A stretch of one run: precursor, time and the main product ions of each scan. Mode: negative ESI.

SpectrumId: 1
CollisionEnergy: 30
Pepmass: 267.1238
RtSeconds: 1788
mzs: [179.5178,107.8645,80.3129,75.5499,72.4100]
intensities: [100,96,96,97,98]

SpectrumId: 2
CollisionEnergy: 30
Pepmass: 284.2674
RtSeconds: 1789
mzs: [284.2669,270.8383,202.0280,196.7814]
intensities: [100,10,11,10]

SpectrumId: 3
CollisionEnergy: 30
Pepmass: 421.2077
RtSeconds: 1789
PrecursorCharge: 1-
mzs: [298.8882,246.7359,174.8668,98.1011,61.9882,59.0139]
intensities: [70,79,61,76,100,96]

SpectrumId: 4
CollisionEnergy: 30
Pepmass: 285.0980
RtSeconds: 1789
mzs: [202.9866,59.0137]
intensities: [61,100]

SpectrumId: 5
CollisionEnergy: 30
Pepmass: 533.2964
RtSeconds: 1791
mzs: [450.5005,433.3393,232.1304,158.9746,131.1702,100.9338,91.8967,61.9884,59.0138]
intensities: [46,42,45,54,42,63,47,100,54]

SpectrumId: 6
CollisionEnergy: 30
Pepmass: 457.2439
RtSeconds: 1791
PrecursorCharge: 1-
mzs: [423.6842,249.0132,217.0020,108.1427,107.8868,63.0740,61.9883,59.0138]
intensities: [42,38,81,43,38,36,53,100]

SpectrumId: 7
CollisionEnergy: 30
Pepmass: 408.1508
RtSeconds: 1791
mzs: [363.2960,169.4734,153.7784,96.8452,61.9883,58.7259]
intensities: [30,26,26,28,100,33]

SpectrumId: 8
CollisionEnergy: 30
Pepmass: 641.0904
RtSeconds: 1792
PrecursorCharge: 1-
mzs: [574.3972,173.0264,171.3450,124.6718,94.9967]
intensities: [100,100,94,88,97]

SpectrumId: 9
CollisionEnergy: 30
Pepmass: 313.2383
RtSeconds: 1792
mzs: [313.2407,216.7917,142.1850,59.0138]
intensities: [75,32,28,100]

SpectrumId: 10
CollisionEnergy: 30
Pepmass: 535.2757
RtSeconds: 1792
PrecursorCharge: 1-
mzs: [238.4219,158.9745,67.6495,61.9886,60.5228]
intensities: [100,100,70,94,80]

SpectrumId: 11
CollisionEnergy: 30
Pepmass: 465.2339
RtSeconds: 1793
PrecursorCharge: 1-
mzs: [449.5968,240.7020,150.9012,94.4360,87.0092,61.9883]
intensities: [33,35,30,32,34,100]

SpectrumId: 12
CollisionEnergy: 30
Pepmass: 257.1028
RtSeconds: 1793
mzs: [257.1067,153.0913]
intensities: [100,73]

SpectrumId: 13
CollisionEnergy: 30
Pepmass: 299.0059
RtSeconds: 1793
mzs: [217.0029,177.9154,87.0092,59.0138]
intensities: [100,9,12,19]

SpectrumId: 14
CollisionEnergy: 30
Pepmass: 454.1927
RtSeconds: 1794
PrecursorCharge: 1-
mzs: [448.0154,413.5919,364.8398,301.5142,98.8131,89.8259,80.2570,61.9884,54.5038]
intensities: [23,20,20,20,18,17,21,100,21]

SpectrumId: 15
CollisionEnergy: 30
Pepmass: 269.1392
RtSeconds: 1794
mzs: [96.8543]
intensities: [100]

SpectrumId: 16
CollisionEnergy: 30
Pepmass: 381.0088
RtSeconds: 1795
mzs: [379.2477,343.2820,217.0031,61.9885]
intensities: [20,16,100,32]

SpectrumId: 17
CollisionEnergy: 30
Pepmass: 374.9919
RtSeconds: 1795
mzs: [217.0040,97.0667,87.0085,59.0137]
intensities: [44,14,23,100]

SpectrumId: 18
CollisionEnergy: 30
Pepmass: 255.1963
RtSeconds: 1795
mzs: [255.2596,255.2324,255.1970,255.1623]
intensities: [1,100,12,1]

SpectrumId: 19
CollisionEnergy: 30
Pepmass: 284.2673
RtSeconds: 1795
mzs: [284.2673,251.0261,144.0681,57.9202]
intensities: [100,8,9,11]

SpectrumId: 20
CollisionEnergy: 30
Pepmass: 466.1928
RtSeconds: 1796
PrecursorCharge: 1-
mzs: [253.4583,139.1269,77.2853,61.9884]
intensities: [23,27,22,100]

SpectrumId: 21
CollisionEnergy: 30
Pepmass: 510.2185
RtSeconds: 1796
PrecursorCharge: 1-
mzs: [312.2141,135.0732,130.8996,63.0678,61.9883]
intensities: [17,16,17,18,100]

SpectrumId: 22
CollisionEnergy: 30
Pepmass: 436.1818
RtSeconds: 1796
mzs: [203.1905,149.9700,130.8247,61.9883]
intensities: [22,22,22,100]

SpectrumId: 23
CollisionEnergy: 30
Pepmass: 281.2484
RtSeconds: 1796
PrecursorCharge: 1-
mzs: [281.2485,167.2624]
intensities: [100,1]

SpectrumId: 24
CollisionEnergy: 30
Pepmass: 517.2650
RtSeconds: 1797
mzs: [484.1609,189.4349,104.2741,62.8701,62.3112,59.0137,58.9641,58.6613]
intensities: [61,68,60,57,67,100,59,66]

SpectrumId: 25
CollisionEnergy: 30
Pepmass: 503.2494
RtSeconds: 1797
mzs: [195.1562,113.0617,100.9338,97.0662,89.0471,61.9881,59.0138]
intensities: [42,43,52,40,35,41,100]

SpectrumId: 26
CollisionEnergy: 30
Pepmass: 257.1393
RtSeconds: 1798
mzs: [257.1410,173.0467,87.0091,73.0297,59.0763]
intensities: [100,31,36,28,29]

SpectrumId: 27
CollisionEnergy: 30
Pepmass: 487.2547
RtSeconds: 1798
mzs: [184.7658,97.6754,95.6257,59.0141]
intensities: [45,38,48,100]

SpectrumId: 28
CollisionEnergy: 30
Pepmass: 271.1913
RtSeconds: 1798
mzs: [271.1941,211.9189,183.1028,126.8881,87.0090,59.0139]
intensities: [100,64,73,41,92,77]

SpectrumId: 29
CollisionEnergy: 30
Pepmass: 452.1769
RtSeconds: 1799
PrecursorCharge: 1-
mzs: [122.4587,77.3989,61.9883]
intensities: [18,22,100]

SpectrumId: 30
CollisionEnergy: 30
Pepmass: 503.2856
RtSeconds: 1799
mzs: [100.9342,87.0088,79.9970,76.8949,61.9881,59.0138]
intensities: [69,44,42,53,49,100]

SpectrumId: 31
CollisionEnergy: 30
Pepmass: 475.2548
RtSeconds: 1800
mzs: [323.2665,217.0038,158.9753,138.9326,138.0210,135.0824,73.0470,61.9883,59.0137,57.0349]
intensities: [32,100,31,33,33,32,30,44,62,37]

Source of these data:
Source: Caenorhabditis elegans
Acquired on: Thermo Orbitrap ID-X Tribrid
Material: whole worms (day 1 adults)
Genotype: osm-8(dr170) mutant
Time: day 1 adult
Medium: NGM plates with OP50, 51 mM NaCl
Method: negative mode lipidomics, C18
Run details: sample source: C.Elegans tissue
Title: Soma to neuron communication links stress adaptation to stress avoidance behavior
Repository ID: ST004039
